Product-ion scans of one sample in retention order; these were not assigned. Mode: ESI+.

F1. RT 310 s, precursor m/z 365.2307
91.054 (5) 93.073 (6) 131.086 (5) 137.096 (5) 147.081 (5)
147.115 (9) 167.037 (5) 237.110 (9) 255.072 (11) 309.166 (6)
347.154 (6) 363.190 (10) 363.246 (5) 365.230 (100)

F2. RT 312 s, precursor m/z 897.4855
189.166 (7) 191.181 (42) 192.183 (12) 247.170 (15) 263.164 (15)
264.164 (8) 425.343 (19) 426.345 (7) 435.323 (8) 453.336 (100)
454.343 (28) 471.345 (33) 472.345 (15) 553.304 (9)

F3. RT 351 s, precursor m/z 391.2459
121.099 (5) 132.069 (7) 171.031 (5) 179.034 (5) 229.073 (5)
241.078 (9) 287.112 (6) 371.209 (7) 389.194 (8) 389.232 (18)
391.246 (100)

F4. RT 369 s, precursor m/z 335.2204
71.954 (7) 110.975 (13) 128.989 (6) 131.004 (9) 146.997 (7)
257.081 (7) 264.107 (8) 303.128 (7) 315.164 (75) 316.166 (8)
319.229 (6) 331.162 (8) 333.175 (100) 335.220 (27)

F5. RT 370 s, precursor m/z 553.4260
95.087 (14) 121.102 (13) 133.102 (17) 135.117 (12) 145.103 (18)
147.118 (20) 159.118 (25) 161.134 (12) 173.133 (19) 183.117 (14)
341.249 (14) 369.279 (14) 535.414 (20) 553.424 (100)

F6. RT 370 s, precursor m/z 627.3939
315.164 (43) 316.167 (8) 333.175 (100) 334.178 (21) 351.185 (77)
352.187 (18) 353.188 (4) 369.194 (6) 624.032 (4)

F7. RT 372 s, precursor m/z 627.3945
315.164 (40) 316.166 (7) 333.175 (100) 334.178 (21) 335.220 (7)
351.185 (74) 352.186 (16) 624.037 (5)

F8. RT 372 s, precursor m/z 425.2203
123.042 (7) 179.066 (8) 181.086 (6) 195.099 (5) 237.107 (11)
315.163 (43) 316.167 (7) 333.176 (100) 334.178 (20) 335.177 (6)
337.174 (7) 351.182 (61) 352.188 (12) 425.223 (9)

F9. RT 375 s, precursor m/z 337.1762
107.086 (5) 133.103 (6) 167.070 (5) 181.084 (5) 247.094 (4)
277.147 (7) 335.191 (5) 335.220 (12) 337.175 (100)

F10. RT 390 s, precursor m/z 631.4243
123.042 (6) 137.058 (5) 147.045 (6) 317.180 (32) 318.185 (9)
335.191 (100) 336.193 (23) 337.192 (4) 341.210 (5) 353.201 (75)
354.204 (13)

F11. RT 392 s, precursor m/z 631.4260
147.046 (14) 181.084 (9) 197.078 (9) 237.109 (7) 311.147 (7)
317.178 (19) 318.177 (7) 318.251 (6) 335.190 (100) 336.197 (17)
353.202 (69) 354.202 (10) 407.332 (8) 629.391 (6)

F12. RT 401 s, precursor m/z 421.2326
120.967 (7) 141.090 (10) 146.981 (50) 189.164 (6) 195.102 (9)
203.045 (14) 221.056 (20) 321.144 (65) 322.148 (7) 333.174 (7)
351.185 (15) 369.196 (22) 419.184 (22) 421.232 (100)

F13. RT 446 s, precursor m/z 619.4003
147.045 (21) 165.057 (9) 203.180 (15) 331.955 (11) 393.970 (23)
413.982 (15) 415.969 (17) 437.337 (9) 455.991 (23) 475.997 (22)
477.988 (37) 540.008 (100) 541.011 (12) 558.019 (29)

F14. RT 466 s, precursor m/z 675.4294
123.044 (9) 197.078 (5) 209.083 (4) 277.150 (4) 283.157 (5)
311.146 (7) 349.207 (8) 476.278 (8) 490.289 (7) 603.373 (14)
604.385 (5) 619.352 (4) 672.357 (4) 675.429 (100)

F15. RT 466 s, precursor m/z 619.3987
147.046 (23) 165.054 (12) 287.950 (9) 329.961 (6) 331.957 (9)
393.968 (10) 413.980 (11) 415.974 (10) 455.991 (18) 475.995 (20)
477.991 (36) 540.007 (100) 541.011 (9) 558.019 (35)

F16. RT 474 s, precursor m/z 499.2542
121.063 (32) 123.042 (100) 137.057 (25) 164.080 (23) 181.082 (70)
193.083 (37) 195.101 (57) 235.133 (33) 237.109 (42) 253.112 (28)
293.172 (23) 295.147 (27) 311.144 (31) 369.191 (32)

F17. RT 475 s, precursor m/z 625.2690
475.994 (5) 477.992 (6) 538.255 (5) 540.005 (16) 558.018 (5)
622.029 (100) 623.032 (28) 625.263 (9)

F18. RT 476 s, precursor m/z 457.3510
95.088 (6) 121.064 (6) 123.042 (18) 137.058 (5) 139.074 (5)
165.051 (9) 193.093 (5) 197.077 (6) 207.100 (9) 209.079 (14)
237.110 (8) 421.349 (7) 455.227 (5) 457.353 (100)

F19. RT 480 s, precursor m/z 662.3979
123.044 (15) 137.060 (6) 181.087 (5) 183.062 (8) 197.082 (5)
205.088 (4) 216.925 (5) 223.093 (8) 237.110 (12) 251.083 (5)
251.125 (7) 309.133 (6) 659.396 (5) 662.397 (100)

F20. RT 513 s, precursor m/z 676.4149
123.043 (5) 137.058 (3) 179.069 (6) 181.084 (6) 211.097 (3)
223.095 (3) 237.108 (4) 267.120 (4) 311.152 (5) 323.147 (3)
349.204 (3) 448.273 (4) 562.348 (5) 676.415 (100)

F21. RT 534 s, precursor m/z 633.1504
123.044 (8) 137.057 (8) 181.087 (9) 195.098 (5) 197.072 (9)
237.109 (11) 267.121 (5) 293.136 (4) 295.157 (5) 311.150 (6)
329.158 (5) 631.322 (6) 631.481 (5) 633.148 (100)

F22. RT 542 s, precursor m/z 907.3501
123.040 (4) 191.030 (3) 209.081 (3) 216.921 (2) 237.142 (3)
251.129 (4) 295.149 (3) 311.148 (3) 375.178 (3) 409.216 (3)
411.200 (3) 457.203 (3) 905.500 (3) 907.349 (100)

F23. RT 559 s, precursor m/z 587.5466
123.042 (10) 179.067 (7) 181.084 (6) 193.085 (7) 195.100 (8)
197.080 (10) 223.092 (5) 235.130 (6) 237.109 (13) 283.116 (5)
295.154 (6) 329.155 (5) 585.295 (6) 587.548 (100)

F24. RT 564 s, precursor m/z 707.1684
123.043 (12) 137.058 (12) 193.083 (5) 197.080 (4) 216.919 (4)
237.108 (7) 251.124 (4) 271.114 (4) 295.151 (5) 329.160 (5)
351.180 (5) 365.190 (4) 367.180 (4) 707.168 (100)

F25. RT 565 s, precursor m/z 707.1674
123.044 (12) 137.057 (8) 158.964 (10) 193.083 (8) 197.081 (12)
237.115 (11) 295.151 (11) 311.153 (9) 323.146 (7) 329.157 (8)
351.182 (9) 369.190 (11) 705.374 (14) 707.170 (100)

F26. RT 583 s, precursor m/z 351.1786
123.043 (19) 179.069 (15) 193.083 (17) 221.113 (11) 233.117 (11)
235.094 (84) 236.096 (10) 237.110 (31) 277.141 (10) 293.136 (100)
295.154 (9) 349.161 (9) 349.194 (15) 351.178 (56)

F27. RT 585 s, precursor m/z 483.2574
123.042 (60) 179.069 (35) 181.081 (35) 193.083 (18) 195.099 (42)
209.080 (24) 223.095 (24) 235.132 (27) 237.111 (100) 251.125 (32)
253.141 (21) 295.152 (64) 481.265 (29) 483.255 (38)

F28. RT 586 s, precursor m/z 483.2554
123.042 (35) 137.059 (28) 179.069 (37) 181.084 (29) 193.084 (33)
195.102 (32) 223.096 (26) 235.131 (30) 237.110 (100) 251.126 (34)
295.151 (57) 353.192 (21) 481.250 (32) 483.260 (25)

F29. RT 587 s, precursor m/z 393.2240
123.044 (54) 134.097 (42) 177.089 (45) 193.087 (34) 205.087 (37)
209.079 (40) 221.114 (34) 223.095 (100) 237.110 (83) 333.167 (35)
334.172 (42) 335.182 (61) 391.207 (56) 393.220 (89)

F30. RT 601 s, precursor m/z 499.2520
123.043 (77) 137.059 (37) 179.069 (40) 181.084 (70) 193.084 (26)
195.101 (49) 223.098 (31) 235.130 (41) 237.109 (100) 251.126 (30)
295.153 (27) 309.165 (36) 369.185 (36) 497.275 (28)

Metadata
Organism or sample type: Ceratotherium simum simum
Instrument: maXis
Preparation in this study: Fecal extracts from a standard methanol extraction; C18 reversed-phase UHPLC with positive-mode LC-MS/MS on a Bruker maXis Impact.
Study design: Untargeted metabolomics of fecal extracts from southern white rhinoceros sampled as numbered animals and wells.
Extract: methanol
Method: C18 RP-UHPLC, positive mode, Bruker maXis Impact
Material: feces
Study: SD Zoo - TheWilds - Maxis
